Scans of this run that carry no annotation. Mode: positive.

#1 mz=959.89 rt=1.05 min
135.06,11%; 220.94,10%; 257.97,7%; 299.17,8%; 391.46,7%; 545.98,7%
771.39,7%; 799.91,9%; 818.32,11%; 879.04,8%; 959.97,100%

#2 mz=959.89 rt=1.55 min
279.19,7%; 337.58,5%; 474.00,8%; 608.77,6%; 625.70,5%; 662.89,7%
724.69,6%; 743.90,5%; 755.62,5%; 758.35,5%; 800.74,5%; 818.50,6%
845.76,5%; 846.42,5%; 859.41,5%; 924.52,5%; 958.01,4%; 959.96,100%

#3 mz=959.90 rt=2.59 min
339.49,6%; 353.00,8%; 469.02,6%; 475.81,5%; 542.53,7%; 569.81,5%
617.42,6%; 692.74,4%; 745.96,5%; 805.74,6%; 809.40,5%; 846.66,6%
850.80,7%; 862.83,8%; 863.59,5%; 870.78,5%; 877.72,5%; 899.35,5%
903.59,5%; 905.44,5%; 957.98,5%; 959.96,100%

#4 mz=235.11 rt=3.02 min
98.06,8%; 123.07,8%; 135.06,6%; 145.02,6%; 149.08,6%; 149.93,6%
157.03,9%; 158.14,6%; 158.43,8%; 161.88,6%; 182.94,9%; 185.11,7%
192.97,7%; 193.02,7%; 197.03,8%; 202.05,6%; 209.99,8%; 210.95,7%
212.95,7%; 214.01,12%; 233.12,6%; 235.13,100%

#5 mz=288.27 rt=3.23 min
52.16,6%; 82.39,6%; 127.76,6%; 136.97,5%; 160.13,5%; 164.05,5%
186.34,6%; 202.80,5%; 212.24,7%; 217.71,5%; 220.93,7%; 223.02,5%
231.91,6%; 245.03,5%; 246.99,6%; 255.08,5%; 264.90,5%; 268.27,5%
286.31,18%; 288.23,6%; 288.29,100%; 288.66,5%

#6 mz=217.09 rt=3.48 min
116.11,7%; 117.00,6%; 121.78,7%; 122.08,7%; 135.08,8%; 170.01,9%
174.52,7%; 176.08,7%; 183.08,8%; 185.11,7%; 185.97,8%; 189.01,9%
190.11,9%; 191.94,8%; 198.96,7%; 204.97,7%; 205.61,7%; 214.92,12%
215.03,8%; 215.09,9%; 217.11,100%; 217.19,12%

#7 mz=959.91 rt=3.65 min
135.00,5%; 226.95,12%; 302.25,5%; 313.19,5%; 471.87,5%; 531.88,6%
602.07,5%; 608.81,5%; 671.88,5%; 683.98,5%; 698.66,5%; 771.77,5%
779.71,5%; 791.26,5%; 814.69,5%; 816.89,6%; 839.23,5%; 850.66,5%
871.39,5%; 882.82,6%; 889.78,5%; 959.97,100%

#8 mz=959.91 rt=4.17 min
226.94,7%; 270.88,8%; 590.78,7%; 662.72,7%; 688.71,7%; 837.34,10%
854.29,8%; 854.70,8%; 855.84,8%; 865.69,8%; 870.67,11%; 887.72,9%
920.76,8%; 922.74,9%; 959.96,100%

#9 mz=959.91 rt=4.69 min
217.08,7%; 427.88,8%; 513.96,5%; 525.78,5%; 560.77,5%; 563.79,5%
625.16,6%; 626.73,5%; 629.70,5%; 630.78,7%; 685.71,5%; 735.28,6%
789.80,7%; 828.69,5%; 831.66,5%; 841.71,5%; 872.98,6%; 884.12,6%
893.67,5%; 912.48,5%; 914.77,6%; 959.97,100%

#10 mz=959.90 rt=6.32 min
134.02,8%; 136.05,6%; 288.93,6%; 295.19,6%; 301.21,5%; 485.86,5%
511.14,7%; 518.83,5%; 646.78,6%; 718.67,6%; 826.86,6%; 865.86,6%
874.86,7%; 881.92,7%; 888.76,8%; 891.77,5%; 893.75,5%; 896.68,7%
911.39,6%; 915.50,7%; 959.97,100%; 960.10,6%

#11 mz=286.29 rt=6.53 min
100.18,6%; 109.06,4%; 127.01,4%; 141.02,6%; 144.10,4%; 149.75,4%
159.39,4%; 174.14,4%; 176.90,5%; 196.07,4%; 196.21,4%; 204.91,4%
220.93,7%; 221.11,4%; 230.19,6%; 243.23,5%; 253.19,4%; 268.26,4%
268.29,4%; 284.29,12%; 284.33,6%; 286.31,100%

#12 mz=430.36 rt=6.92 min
155.10,12%; 158.96,15%; 226.95,65%; 235.13,13%; 278.90,11%; 292.92,12%
294.94,11%; 311.30,14%; 317.18,13%; 318.86,11%; 320.98,12%; 343.07,13%
362.94,16%; 372.18,11%; 385.56,11%; 409.23,11%; 411.16,13%; 428.23,11%
428.77,12%; 430.32,29%; 430.39,100%; 430.47,11%

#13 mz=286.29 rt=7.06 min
68.88,4%; 130.04,5%; 144.14,5%; 174.10,4%; 177.98,7%; 183.07,5%
196.52,5%; 204.43,7%; 204.89,5%; 211.18,6%; 226.95,5%; 251.75,5%
263.06,6%; 268.30,7%; 284.30,15%; 284.34,4%; 286.27,5%; 286.31,100%

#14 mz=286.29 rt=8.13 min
56.62,5%; 115.37,7%; 170.11,5%; 170.33,5%; 185.16,7%; 219.92,6%
220.93,9%; 230.00,8%; 259.02,6%; 268.30,5%; 275.12,5%; 284.29,6%
286.03,7%; 286.31,100%

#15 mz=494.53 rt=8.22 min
149.77,6%; 197.13,8%; 220.93,6%; 226.95,19%; 288.92,17%; 289.95,9%
355.99,6%; 357.78,6%; 357.97,6%; 377.26,5%; 420.89,6%; 423.79,7%
424.90,10%; 426.10,6%; 429.76,6%; 441.97,7%; 480.86,8%; 492.56,6%
494.41,8%; 494.57,100%

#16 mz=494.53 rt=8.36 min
155.10,6%; 202.10,7%; 205.11,6%; 226.95,12%; 235.13,6%; 252.87,5%
263.15,7%; 282.95,6%; 288.92,8%; 331.13,7%; 387.15,5%; 411.76,5%
447.25,5%; 447.81,5%; 453.76,5%; 455.02,6%; 475.30,7%; 488.46,6%
491.29,6%; 494.25,5%; 494.57,100%; 494.65,7%

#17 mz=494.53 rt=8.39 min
135.05,4%; 139.08,6%; 226.95,8%; 242.28,13%; 270.31,5%; 282.90,6%
288.92,13%; 288.96,4%; 289.92,5%; 292.26,4%; 333.16,5%; 356.90,5%
363.87,4%; 364.18,5%; 378.82,5%; 423.94,5%; 424.87,6%; 424.91,5%
430.90,4%; 450.32,5%; 494.24,5%; 494.56,100%

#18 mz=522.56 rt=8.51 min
51.70,7%; 186.89,8%; 200.95,8%; 206.90,10%; 235.12,9%; 242.02,9%
270.31,7%; 281.13,10%; 388.86,8%; 399.83,9%; 448.07,8%; 464.52,13%
480.81,8%; 483.03,10%; 489.29,8%; 498.49,9%; 498.88,10%; 507.52,11%
519.42,8%; 519.82,8%; 520.58,12%; 522.59,100%

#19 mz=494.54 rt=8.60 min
184.90,5%; 218.92,5%; 221.13,7%; 226.95,9%; 232.13,6%; 242.29,5%
276.16,7%; 282.90,6%; 288.92,15%; 289.93,12%; 341.13,6%; 357.89,5%
424.92,5%; 430.25,8%; 437.25,5%; 450.99,5%; 465.64,8%; 481.56,6%
492.55,3%; 494.56,100%; 494.86,5%

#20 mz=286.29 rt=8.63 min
55.84,6%; 97.10,6%; 98.10,7%; 161.08,5%; 177.85,7%; 187.17,6%
188.96,6%; 192.88,6%; 197.07,7%; 204.92,5%; 216.92,7%; 220.93,9%
220.96,7%; 224.37,8%; 247.21,8%; 249.19,6%; 268.30,11%; 284.30,6%
284.34,7%; 286.31,100%; 286.38,9%; 286.65,6%

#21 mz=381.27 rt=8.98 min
76.86,6%; 107.97,8%; 147.95,8%; 152.42,8%; 174.93,8%; 181.05,6%
219.27,6%; 226.95,8%; 228.95,6%; 245.08,7%; 264.89,9%; 281.18,6%
284.80,8%; 299.88,6%; 313.20,6%; 321.15,6%; 331.23,7%; 338.16,7%
352.36,6%; 379.12,7%; 379.26,5%; 381.30,100%

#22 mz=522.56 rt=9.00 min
204.93,7%; 205.07,6%; 206.13,5%; 270.31,6%; 271.32,5%; 281.90,6%
288.93,6%; 301.04,5%; 317.90,5%; 376.84,6%; 444.84,6%; 450.55,6%
452.05,9%; 453.51,6%; 477.01,7%; 496.87,5%; 503.33,5%; 519.33,10%
520.31,5%; 520.58,6%; 522.60,100%; 522.70,6%

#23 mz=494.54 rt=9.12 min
94.93,3%; 158.97,3%; 160.97,3%; 184.89,3%; 223.06,3%; 226.95,10%
243.94,3%; 247.46,3%; 256.88,3%; 270.31,3%; 288.92,13%; 289.93,3%
306.93,3%; 442.78,3%; 445.78,3%; 452.10,3%; 464.02,3%; 471.13,4%
492.55,3%; 492.82,3%; 494.52,3%; 494.57,100%

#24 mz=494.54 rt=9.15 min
113.86,4%; 118.14,5%; 141.13,4%; 173.08,4%; 196.04,4%; 214.89,4%
220.93,4%; 226.95,7%; 242.29,4%; 274.89,5%; 283.10,5%; 288.38,6%
288.92,10%; 362.92,5%; 381.29,5%; 385.24,4%; 424.84,4%; 425.84,5%
455.14,4%; 489.13,5%; 494.26,4%; 494.57,100%

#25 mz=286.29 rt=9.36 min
90.98,10%; 100.89,9%; 113.13,8%; 138.55,8%; 151.01,8%; 156.94,7%
169.20,10%; 171.48,7%; 182.61,10%; 220.93,22%; 251.89,8%; 258.88,6%
265.26,11%; 277.16,9%; 284.29,17%; 284.33,7%; 286.08,7%; 286.31,100%
286.38,7%

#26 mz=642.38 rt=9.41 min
158.96,6%; 158.98,6%; 226.95,10%; 237.72,7%; 276.66,5%; 277.14,5%
288.92,13%; 301.02,5%; 301.93,5%; 431.81,6%; 435.17,5%; 490.90,5%
492.89,7%; 589.90,7%; 638.42,5%; 639.20,7%; 639.40,8%; 639.94,9%
640.41,8%; 640.45,10%; 642.42,100%; 642.77,6%

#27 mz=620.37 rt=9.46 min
144.97,3%; 158.96,4%; 226.96,8%; 284.81,3%; 292.73,5%; 298.17,4%
314.77,3%; 340.37,4%; 352.35,3%; 360.88,3%; 438.29,3%; 447.91,3%
481.26,3%; 582.39,4%; 599.91,5%; 600.93,5%; 609.95,5%; 617.41,4%
617.60,3%; 617.93,6%; 618.44,8%; 620.41,100%

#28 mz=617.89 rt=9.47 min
226.95,71%; 254.65,87%; 254.96,67%; 262.92,67%; 350.97,69%; 356.75,79%
366.92,75%; 398.89,88%; 418.89,83%; 480.08,75%; 482.86,77%; 502.81,67%
505.32,77%; 525.74,71%; 584.39,98%; 609.92,79%; 613.68,69%; 615.47,94%
615.65,67%; 617.93,100%

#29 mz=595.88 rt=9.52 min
64.08,67%; 137.13,71%; 158.96,49%; 220.94,49%; 221.14,45%; 298.68,52%
320.86,49%; 327.34,46%; 362.93,55%; 374.89,54%; 380.29,52%; 392.20,44%
408.24,70%; 456.85,54%; 465.28,63%; 476.35,44%; 484.91,45%; 562.36,55%
587.41,46%; 587.90,48%; 588.43,61%; 595.92,100%

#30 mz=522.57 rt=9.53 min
115.12,3%; 184.89,3%; 209.01,2%; 214.16,2%; 231.19,2%; 262.90,2%
284.87,3%; 308.35,2%; 330.30,3%; 384.40,2%; 388.85,2%; 411.16,2%
419.18,2%; 462.23,3%; 465.52,3%; 480.42,3%; 501.85,2%; 519.33,2%
519.83,3%; 520.58,3%; 522.27,2%; 522.60,100%

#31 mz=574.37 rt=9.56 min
107.97,55%; 131.07,58%; 177.05,48%; 184.89,68%; 220.94,49%; 271.98,49%
362.95,60%; 414.78,53%; 435.39,61%; 439.26,56%; 461.36,57%; 466.53,52%
467.53,56%; 497.97,52%; 537.76,52%; 565.38,100%; 574.38,62%; 574.56,48%

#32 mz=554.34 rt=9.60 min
226.95,7%; 232.13,7%; 283.19,6%; 315.76,5%; 358.26,5%; 417.87,6%
420.89,7%; 425.33,6%; 430.91,6%; 441.14,6%; 475.80,8%; 510.49,7%
518.37,6%; 520.97,7%; 543.87,6%; 544.38,6%; 544.87,6%; 550.62,5%
551.63,7%; 551.90,8%; 554.32,12%; 554.37,100%

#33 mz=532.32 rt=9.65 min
159.97,7%; 188.11,6%; 216.90,6%; 226.95,12%; 259.94,6%; 295.93,6%
329.24,9%; 343.13,6%; 348.78,5%; 387.79,7%; 423.44,7%; 463.20,6%
496.35,6%; 521.35,11%; 521.39,6%; 529.38,7%; 529.81,5%; 530.38,11%
530.45,7%; 530.51,5%; 532.29,6%; 532.35,100%

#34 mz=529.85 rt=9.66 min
107.97,58%; 119.74,51%; 133.08,44%; 158.96,56%; 188.10,43%; 226.95,72%
243.94,59%; 254.14,54%; 280.63,44%; 358.89,44%; 395.22,62%; 460.99,56%
498.91,49%; 517.26,43%; 521.36,100%; 522.36,52%; 526.28,46%; 527.39,85%

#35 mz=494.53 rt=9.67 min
226.95,6%; 268.28,4%; 270.32,2%; 272.29,3%; 284.81,3%; 288.92,4%
318.78,3%; 343.02,3%; 357.14,3%; 381.31,3%; 382.82,3%; 406.23,3%
423.90,3%; 426.16,3%; 426.91,3%; 439.38,3%; 442.72,3%; 447.81,3%
486.11,3%; 492.51,3%; 494.46,4%; 494.57,100%

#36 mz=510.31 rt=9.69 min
135.00,9%; 158.96,7%; 226.95,8%; 243.94,9%; 257.30,8%; 269.25,7%
323.23,8%; 329.24,8%; 334.71,8%; 372.16,9%; 373.22,12%; 499.85,7%
500.36,7%; 506.52,8%; 507.36,9%; 507.79,9%; 508.35,7%; 508.40,7%
508.54,22%; 508.58,100%; 510.34,99%; 510.58,12%

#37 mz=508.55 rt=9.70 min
144.08,11%; 184.88,6%; 256.30,6%; 269.48,7%; 307.17,7%; 336.26,6%
353.16,6%; 358.78,9%; 373.22,6%; 373.71,7%; 394.19,6%; 397.22,6%
442.88,9%; 444.94,8%; 458.32,7%; 459.19,7%; 470.20,6%; 482.26,7%
499.13,7%; 499.87,7%; 508.58,100%; 508.65,7%

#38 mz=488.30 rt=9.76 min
148.00,5%; 175.09,4%; 178.11,5%; 188.10,5%; 226.30,6%; 226.95,8%
242.93,5%; 254.14,5%; 277.15,5%; 284.91,5%; 297.00,4%; 314.24,5%
379.28,4%; 477.84,5%; 483.71,4%; 485.13,4%; 485.36,5%; 486.17,4%
486.36,5%; 486.49,5%; 488.33,100%; 488.65,4%

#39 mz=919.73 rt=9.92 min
158.96,18%; 175.96,22%; 226.95,100%; 244.93,23%; 269.10,21%; 288.92,21%
311.95,19%; 319.92,19%; 356.91,20%; 359.91,18%; 379.93,19%; 433.95,18%
465.21,18%; 479.18,18%; 566.88,22%; 652.92,23%; 677.99,25%; 764.63,23%
789.35,22%; 789.99,48%; 872.08,18%; 878.73,21%

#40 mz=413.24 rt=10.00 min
123.12,6%; 126.56,6%; 135.05,8%; 171.01,6%; 179.07,6%; 254.14,7%
280.98,6%; 301.14,11%; 308.84,7%; 371.17,8%; 372.16,4%; 395.38,6%
411.26,7%; 411.31,7%; 413.19,7%; 413.27,100%

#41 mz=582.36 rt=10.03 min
133.98,6%; 158.96,15%; 159.97,5%; 200.87,6%; 226.95,5%; 272.20,8%
283.26,6%; 294.95,5%; 301.09,6%; 311.18,6%; 353.79,6%; 363.94,6%
375.90,7%; 378.88,6%; 379.91,5%; 442.86,5%; 446.91,7%; 447.91,5%
482.53,5%; 551.33,7%; 579.22,6%; 582.40,100%

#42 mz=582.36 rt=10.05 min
107.97,4%; 158.02,4%; 158.98,4%; 226.95,7%; 244.92,4%; 254.28,4%
264.87,4%; 300.97,5%; 308.88,3%; 329.24,3%; 446.88,4%; 449.93,3%
461.86,4%; 482.53,4%; 538.58,4%; 551.33,4%; 563.38,4%; 571.84,4%
580.28,4%; 580.64,5%; 582.29,4%; 582.40,100%

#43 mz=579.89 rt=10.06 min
194.92,49%; 214.66,51%; 226.95,77%; 282.31,65%; 284.30,74%; 301.22,86%
362.93,74%; 388.84,57%; 442.86,49%; 464.81,59%; 483.52,50%; 487.30,49%
509.12,66%; 511.36,58%; 512.83,55%; 542.99,51%; 548.35,65%; 553.90,55%
576.87,55%; 577.39,86%; 577.62,74%; 579.63,100%

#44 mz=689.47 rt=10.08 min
134.22,12%; 200.95,8%; 216.93,10%; 219.10,10%; 284.82,9%; 309.13,7%
320.87,9%; 331.24,8%; 346.88,9%; 420.90,10%; 430.92,9%; 482.93,7%
522.15,7%; 533.06,10%; 552.84,8%; 592.85,8%; 643.17,8%; 685.55,8%
687.68,8%; 687.97,8%; 689.51,100%; 689.59,7%

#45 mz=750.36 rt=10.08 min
220.93,7%; 226.86,7%; 226.95,13%; 270.09,10%; 388.85,10%; 413.27,8%
424.85,7%; 465.08,7%; 575.14,7%; 663.10,8%; 688.60,8%; 693.34,8%
695.35,10%; 709.38,100%; 710.38,26%; 711.38,46%; 712.38,23%; 713.38,8%
717.03,8%; 747.57,13%; 748.56,8%; 750.40,16%

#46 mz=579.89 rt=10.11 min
115.11,66%; 184.89,61%; 202.05,36%; 226.95,100%; 238.02,33%; 252.88,31%
262.89,35%; 282.31,36%; 284.31,33%; 320.86,31%; 442.87,87%; 444.86,33%
446.90,42%; 454.92,34%; 470.01,32%; 492.57,33%; 507.76,31%; 571.92,34%
574.37,40%; 576.89,37%; 577.39,47%; 579.93,39%

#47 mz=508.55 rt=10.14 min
121.22,8%; 153.12,6%; 184.89,6%; 186.18,8%; 188.10,7%; 200.95,7%
254.24,6%; 268.30,6%; 268.98,6%; 280.84,6%; 306.89,16%; 326.37,7%
336.13,6%; 352.82,7%; 439.14,6%; 445.35,6%; 464.91,6%; 503.98,7%
506.30,6%; 506.55,6%; 508.15,9%; 508.58,100%

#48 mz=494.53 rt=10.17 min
150.58,2%; 157.01,2%; 174.95,2%; 180.09,2%; 226.95,13%; 270.31,4%
288.92,2%; 289.16,2%; 292.97,2%; 294.94,2%; 357.15,2%; 362.93,3%
425.13,2%; 444.73,2%; 445.93,2%; 447.56,2%; 453.78,2%; 492.51,3%
492.55,2%; 494.41,2%; 494.57,100%; 494.68,3%

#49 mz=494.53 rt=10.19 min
117.49,2%; 158.97,2%; 226.95,10%; 242.28,3%; 324.06,2%; 334.85,2%
359.13,2%; 381.29,2%; 397.04,3%; 425.13,2%; 425.85,2%; 425.89,2%
426.15,2%; 430.00,2%; 430.92,2%; 469.25,2%; 491.40,2%; 491.55,2%
492.32,3%; 494.25,2%; 494.57,100%; 494.67,3%

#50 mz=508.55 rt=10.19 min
158.96,6%; 170.97,9%; 226.95,11%; 256.31,6%; 272.14,8%; 284.30,6%
306.90,10%; 371.15,6%; 371.18,7%; 377.22,6%; 439.15,9%; 441.30,6%
442.80,6%; 479.69,5%; 483.17,6%; 487.81,6%; 489.21,5%; 506.55,11%
508.58,100%

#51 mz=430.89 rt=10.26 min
56.91,4%; 91.20,5%; 115.73,5%; 158.48,4%; 158.96,18%; 159.12,5%
159.97,4%; 184.89,4%; 226.95,100%; 227.95,4%; 228.96,5%; 231.06,4%
269.30,4%; 294.94,9%; 307.16,5%; 320.86,11%; 371.17,4%; 428.29,4%
429.25,5%; 429.32,9%; 430.77,5%; 431.13,4%

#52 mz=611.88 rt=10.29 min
158.96,9%; 200.96,10%; 227.96,11%; 232.13,11%; 243.17,10%; 266.72,9%
270.98,8%; 279.19,8%; 294.95,8%; 354.90,8%; 356.40,8%; 362.93,8%
404.82,11%; 446.26,8%; 480.02,8%; 519.73,8%; 582.33,8%; 582.40,12%
608.94,9%; 609.08,14%; 609.72,10%; 611.92,100%

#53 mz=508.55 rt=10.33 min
158.96,5%; 226.95,11%; 244.72,5%; 262.91,5%; 306.90,7%; 334.30,5%
376.88,5%; 410.15,7%; 439.15,10%; 475.31,6%; 476.82,6%; 505.33,6%
506.41,7%; 506.56,7%; 507.04,6%; 508.30,11%; 508.58,100%; 508.69,6%

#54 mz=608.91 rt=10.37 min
102.90,51%; 200.96,100%; 233.18,53%; 283.26,58%; 306.89,52%; 308.90,57%
336.92,66%; 350.72,51%; 353.80,51%; 381.34,51%; 431.93,59%; 439.14,59%
472.91,56%; 530.55,61%; 553.01,57%; 566.90,63%; 573.34,51%; 600.42,65%
604.07,52%; 605.39,84%; 606.39,52%; 609.08,96%

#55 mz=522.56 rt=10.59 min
184.89,2%; 185.00,1%; 209.94,1%; 216.94,1%; 252.88,1%; 270.32,2%
271.31,1%; 320.86,1%; 386.85,1%; 392.15,1%; 407.86,1%; 411.89,1%
422.32,1%; 479.09,1%; 512.37,1%; 513.58,1%; 520.33,1%; 520.58,2%
520.71,1%; 522.42,1%; 522.51,1%; 522.60,100%

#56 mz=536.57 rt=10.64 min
86.00,7%; 162.94,10%; 197.23,9%; 226.95,7%; 240.27,8%; 242.85,7%
284.30,14%; 285.30,7%; 336.82,8%; 363.30,7%; 404.93,7%; 436.49,7%
441.30,10%; 453.81,8%; 492.75,8%; 495.44,7%; 529.61,8%; 533.33,7%
534.34,7%; 534.60,14%; 536.31,7%; 536.60,100%

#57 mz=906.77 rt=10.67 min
158.52,8%; 158.96,18%; 200.00,8%; 203.83,7%; 226.95,100%; 252.87,7%
263.13,7%; 269.96,8%; 294.93,7%; 301.72,7%; 330.24,7%; 362.92,28%
430.91,12%; 498.90,10%; 566.89,7%; 581.22,7%; 634.87,21%; 697.09,7%
766.16,8%; 770.85,7%; 784.82,7%; 906.83,9%

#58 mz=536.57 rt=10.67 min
72.43,9%; 127.15,6%; 160.44,7%; 200.87,6%; 200.95,7%; 228.96,7%
268.97,6%; 284.30,13%; 333.08,6%; 336.93,7%; 354.81,7%; 361.18,7%
362.95,7%; 450.53,7%; 452.80,6%; 465.85,6%; 495.99,6%; 532.87,11%
533.32,7%; 533.83,8%; 536.58,64%; 536.61,100%

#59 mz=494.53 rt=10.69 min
156.98,2%; 158.96,5%; 215.34,2%; 226.26,2%; 226.95,13%; 228.96,2%
243.94,2%; 262.17,2%; 294.94,2%; 340.21,1%; 362.93,3%; 425.13,3%
445.66,2%; 453.79,2%; 455.31,2%; 461.64,2%; 464.29,2%; 485.35,2%
485.84,2%; 491.79,2%; 492.32,2%; 494.57,100%

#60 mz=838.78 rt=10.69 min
131.05,9%; 158.97,22%; 226.95,100%; 227.95,10%; 242.92,8%; 294.22,9%
353.82,9%; 362.85,10%; 362.93,29%; 430.92,36%; 498.90,11%; 566.89,31%
568.81,9%; 575.42,9%; 634.88,20%; 702.86,39%; 703.87,12%; 704.80,9%
705.47,9%; 710.23,9%; 770.85,20%; 791.55,9%

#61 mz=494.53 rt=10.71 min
158.97,6%; 163.91,2%; 219.89,2%; 226.95,11%; 227.95,2%; 251.35,2%
268.30,2%; 270.31,4%; 306.23,2%; 310.88,2%; 313.81,2%; 330.89,2%
350.40,2%; 389.73,2%; 414.87,2%; 415.82,2%; 429.17,2%; 453.79,3%
471.79,3%; 492.56,2%; 494.23,2%; 494.57,100%

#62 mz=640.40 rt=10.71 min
158.96,5%; 173.15,4%; 175.13,3%; 178.99,3%; 200.95,4%; 226.95,9%
227.96,3%; 228.97,3%; 252.88,4%; 283.28,3%; 301.18,3%; 430.92,3%
437.17,4%; 487.34,4%; 543.55,4%; 560.78,3%; 604.36,4%; 611.43,3%
627.83,3%; 638.46,3%; 640.44,100%; 640.58,3%

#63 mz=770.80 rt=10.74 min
69.88,6%; 158.96,32%; 216.93,6%; 218.92,8%; 222.79,7%; 226.95,100%
227.73,6%; 228.95,7%; 252.87,9%; 362.93,11%; 364.92,6%; 430.92,9%
481.52,6%; 498.90,22%; 540.77,7%; 550.17,6%; 566.89,18%; 567.89,7%
632.48,7%; 634.87,15%; 702.87,7%; 770.84,9%

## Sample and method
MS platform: maXis
Study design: A library of chromatographic fractions from cyanobacteria collections was profiled by LC-MS/MS for molecular networking and natural product discovery. Runs are plate-well fractions plus DMSO and solvent blanks; no treatment comparison is designed.
Method: LC-ESI-qToF MS/MS, maXis
Run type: blank
Data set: Cyanobacteria
